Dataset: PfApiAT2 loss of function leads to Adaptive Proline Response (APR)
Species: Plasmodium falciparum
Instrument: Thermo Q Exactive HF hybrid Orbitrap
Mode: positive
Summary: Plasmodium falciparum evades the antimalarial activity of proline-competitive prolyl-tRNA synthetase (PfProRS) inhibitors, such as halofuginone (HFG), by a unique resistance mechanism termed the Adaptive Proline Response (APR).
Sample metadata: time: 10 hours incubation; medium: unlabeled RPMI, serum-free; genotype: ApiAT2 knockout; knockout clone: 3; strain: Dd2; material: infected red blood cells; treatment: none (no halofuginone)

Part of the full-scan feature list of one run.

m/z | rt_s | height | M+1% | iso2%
70.065 | 560 | 5.2e5 | - | -
186.213 | 560 | 4.8e5 | - | -
324.059 | 560 | 2.8e5 | - | -
130.097 | 560 | 1.1e6 | - | -
104.107 | 561 | 2.3e6 | - | -
214.079 | 561 | 4.5e5 | - | -
332.561 | 561 | 1.4e6 | 29 | -
542.068 | 561 | 3.7e5 | - | -
318.213 | 561 | 3.1e6 | 14 | -
686.097 | 561 | 5.0e5 | 25 | -
140.961 | 562 | 1.1e6 | - | -
142.026 | 562 | 8.6e5 | - | -
140.961 | 562 | 2.6e6 | - | -
132.102 | 562 | 8.2e5 | - | -
80.948 | 562 | 4.7e5 | - | -
152.070 | 562 | 3.2e5 | - | -
90.977 | 562 | 3.0e5 | - | -
200.128 | 563 | 3.6e5 | - | -
215.088 | 563 | 3.2e5 | - | -
102.128 | 563 | 2.1e6 | - | -
166.084 | 563 | 1.6e6 | - | -
279.154 | 563 | 3.7e5 | - | -
214.100 | 563 | 3.4e5 | - | -
184.986 | 564 | 2.2e6 | 6 | 38
181.988 | 564 | 2.0e6 | - | -
182.985 | 564 | 1.5e6 | 5 | -
158.972 | 564 | 9.9e5 | - | -
139.988 | 564 | 7.0e5 | - | -
161.969 | 564 | 5.6e5 | - | -
182.058 | 564 | 5.4e5 | - | -
145.954 | 564 | 4.5e5 | - | -
130.933 | 564 | 4.1e5 | - | -
174.957 | 564 | 3.8e5 | - | -
171.959 | 564 | 3.4e5 | - | -
142.991 | 564 | 3.0e5 | - | -
120.102 | 564 | 2.8e5 | - | -
142.026 | 565 | 1.0e6 | - | -
70.065 | 565 | 7.0e5 | - | -
83.060 | 565 | 5.1e5 | - | -
203.150 | 565 | 4.9e5 | - | -
